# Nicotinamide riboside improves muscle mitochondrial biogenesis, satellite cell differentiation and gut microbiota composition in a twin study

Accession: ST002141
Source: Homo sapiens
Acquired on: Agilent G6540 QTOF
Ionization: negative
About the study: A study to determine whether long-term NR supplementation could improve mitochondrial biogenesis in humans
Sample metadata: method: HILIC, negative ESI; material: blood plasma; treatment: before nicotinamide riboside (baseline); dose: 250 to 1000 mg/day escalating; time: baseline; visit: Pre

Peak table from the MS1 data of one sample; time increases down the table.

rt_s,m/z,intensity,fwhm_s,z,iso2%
272,829.001,1.4e3,74,-,-
272,811.002,1.4e3,42,-,-
272,789.002,1.2e3,13,-,-
272,750.997,1.1e3,7,-,-
273,550.999,1.6e3,9,-,-
273,506.988,1.4e3,10,-,-
273,224.997,1.1e3,4,-,-
274,444.988,1.7e3,42,-,-
274,506.994,1.6e3,21,-,-
274,726.998,1.5e3,30,-,-
274,280.984,1.5e3,8,-,-
274,739.000,1.3e3,100,-,-
274,776.990,1.2e3,5,-,-
274,851.003,1.2e3,26,-,-
274,200.998,1.1e3,28,-,-
274,604.997,1.8e3,51,-,-
274,759.001,1.4e3,158,-,-
274,825.002,1.4e3,39,-,-
274,859.004,1.2e3,52,-,-
274,330.990,1.1e3,5,-,-
274,888.999,1.1e3,30,-,-
275,250.995,1.6e3,32,-,-
275,536.997,1.6e3,50,-,-
275,727.006,1.4e3,9,-,-
275,402.990,1.4e3,6,-,-
275,753.002,1.3e3,13,-,-
275,240.991,1.3e3,7,-,-
275,1017.006,1.2e3,58,-,-
275,484.993,1.8e3,11,-,-
275,438.993,1.8e3,51,-,-
275,480.991,1.6e3,8,-,-
275,807.001,1.4e3,88,-,-
275,280.988,1.3e3,5,-,-
275,606.991,1.2e3,15,-,-
275,865.002,1.2e3,47,-,-
276,612.998,1.7e3,52,-,-
276,706.999,1.6e3,42,-,-
276,284.998,1.6e3,7,-,-
276,712.998,1.5e3,34,-,-
276,669.002,1.5e3,9,-,-
276,644.991,1.4e3,15,-,-
276,772.995,1.4e3,6,-,-
276,801.002,1.3e3,46,-,-
276,378.991,1.2e3,10,-,-
276,272.992,1.2e3,11,-,-
276,220.985,1.1e3,9,-,-
277,646.998,1.7e3,145,-,-
277,751.002,1.3e3,100,-,-
277,328.988,1.1e3,7,-,-
277,414.991,1.5e3,6,-,-
277,460.991,1.4e3,10,-,-
277,223.000,1.2e3,6,-,-
277,777.000,1.2e3,19,-,-
278,372.996,1.6e3,4,-,-
278,682.999,1.5e3,55,-,-
278,813.001,1.4e3,68,-,-
278,897.005,1.4e3,37,-,-
278,330.979,1.3e3,6,-,-
278,170.988,1.2e3,8,-,-
278,312.989,1.2e3,5,-,-
278,362.986,1.1e3,4,-,-
278,707.000,1.5e3,20,-,-
278,288.993,1.3e3,9,-,-
278,651.004,1.2e3,6,-,-
278,310.994,1.2e3,10,-,-
279,522.994,1.7e3,11,-,-
279,586.998,1.7e3,31,-,-
279,724.999,1.4e3,45,-,-
279,752.996,1.3e3,17,-,-
280,598.997,1.7e3,22,-,-
280,442.991,1.4e3,6,-,-
280,316.950,1.2e3,4,-,-
280,224.997,1.1e3,3,-,-
280,494.988,1.7e3,35,-,-
281,380.990,1.6e3,12,-,-
281,254.990,1.3e3,32,-,-
281,236.981,1.3e3,15,-,-
282,624.997,1.4e3,50,-,-
282,464.995,1.5e3,10,-,-
282,721.000,1.5e3,35,-,-
282,560.995,1.5e3,24,-,-
282,786.993,1.1e3,6,-,-
283,588.993,1.7e3,17,-,-
283,548.996,1.6e3,26,-,-
283,304.991,1.5e3,13,-,-
283,414.997,1.4e3,9,-,-
283,693.000,1.3e3,59,-,-
283,836.997,1.1e3,17,-,-
283,937.002,1.1e3,57,-,-
283,562.996,1.8e3,73,-,-
283,510.995,1.6e3,45,-,-
283,388.993,1.5e3,18,-,-
283,480.991,1.4e3,7,-,-
283,941.004,1.2e3,70,-,-
283,971.002,1.1e3,39,-,-
284,572.996,1.5e3,7,-,-
284,444.985,1.3e3,9,-,-
284,861.005,1.2e3,9,-,-
284,278.991,1.2e3,13,-,-
284,316.995,1.1e3,4,-,-
285,626.998,1.6e3,41,-,-
285,698.999,1.5e3,42,-,-
285,332.995,1.5e3,27,-,-
285,744.994,1.3e3,13,-,-
285,857.003,1.2e3,19,-,-
285,492.994,1.5e3,21,-,-
285,446.993,1.5e3,46,-,-
285,873.003,1.1e3,22,-,-
285,969.001,1.1e3,10,-,-
286,524.992,1.6e3,73,-,-
286,498.999,1.5e3,10,-,-
286,282.998,1.2e3,13,-,-
286,272.990,1.1e3,4,-,-
286,628.998,1.5e3,44,-,-
286,460.993,1.4e3,57,-,-
286,240.989,1.4e3,6,-,-
287,322.994,1.7e3,7,-,-
287,342.987,1.6e3,35,-,-
287,290.989,1.6e3,13,-,-
287,448.994,1.5e3,43,-,-
287,354.991,1.5e3,13,-,-
287,526.990,1.4e3,7,-,-
287,442.998,1.3e3,9,-,-
288,523.000,1.7e3,4,-,-
288,286.991,1.4e3,10,-,-
288,893.004,1.4e3,24,-,-
288,833.004,1.3e3,28,-,-
288,701.007,1.2e3,4,-,-
288,959.010,1.1e3,32,-,-
288,398.994,1.6e3,18,-,-
288,558.995,1.5e3,26,-,-
288,610.996,1.5e3,23,-,-
288,534.997,1.5e3,6,-,-
288,414.995,1.4e3,37,-,-
288,844.999,1.3e3,59,-,-
288,364.995,1.1e3,15,-,-
288,842.999,1.1e3,9,-,-
288,949.001,1.1e3,50,-,-
289,508.990,1.7e3,34,-,-
289,472.994,1.7e3,43,-,-
289,668.999,1.5e3,10,-,-
289,709.001,1.5e3,42,-,-
289,334.991,1.5e3,4,-,-
289,398.997,1.4e3,36,-,-
289,883.003,1.3e3,109,-,-
289,550.995,1.8e3,32,-,-
289,280.986,1.7e3,24,-,-
289,796.999,1.3e3,15,-,-
289,348.992,1.3e3,23,-,-
289,787.001,1.2e3,20,-,-
289,901.003,1.1e3,39,-,-
290,502.994,1.8e3,94,-,-
290,484.995,1.7e3,28,-,-
290,648.997,1.5e3,83,-,-
290,474.988,1.4e3,7,-,-
290,506.989,1.3e3,8,-,-
290,867.002,1.2e3,105,-,-
290,702.995,1.2e3,15,-,-
291,180.989,1.7e3,32,-,-
291,572.994,1.7e3,15,-,-
291,754.997,1.6e3,23,-,-
291,500.990,1.5e3,3,-,-
291,462.992,1.3e3,21,-,-
291,606.997,1.4e3,20,-,-
291,298.995,1.3e3,26,-,-
291,932.998,1.1e3,2,-,-
292,456.992,1.7e3,17,-,-
292,614.997,1.6e3,25,-,-
292,272.995,1.4e3,14,-,-
292,594.992,1.3e3,15,-,-
292,724.994,1.2e3,6,-,-
292,817.001,1.2e3,34,-,-
292,208.985,1.2e3,44,-,-
293,404.995,1.6e3,17,-,-
293,494.993,1.2e3,4,-,-
293,236.980,1.1e3,9,-,-
293,500.993,1.7e3,30,-,-
293,602.997,1.7e3,7,-,-
293,270.988,1.5e3,18,-,-
293,296.993,1.4e3,4,-,-
293,394.988,1.4e3,5,-,-
293,791.001,1.1e3,42,-,-
294,290.994,1.5e3,4,-,-
294,616.991,1.4e3,4,-,-
294,549.002,1.4e3,3,-,-
294,596.998,1.3e3,10,-,-
294,206.989,1.3e3,24,-,-
294,780.999,1.2e3,23,-,-
294,794.991,1.2e3,27,-,-
294,793.003,1.2e3,61,-,-
294,278.991,1.2e3,7,-,-
294,366.993,1.5e3,37,-,-
294,660.995,1.5e3,29,-,-
295,392.989,1.4e3,10,-,-
295,362.988,1.4e3,13,-,-
295,726.999,1.3e3,62,-,-
296,354.991,1.6e3,6,-,-
296,526.993,1.4e3,15,-,-
296,240.992,1.4e3,9,-,-
296,304.988,1.4e3,9,-,-
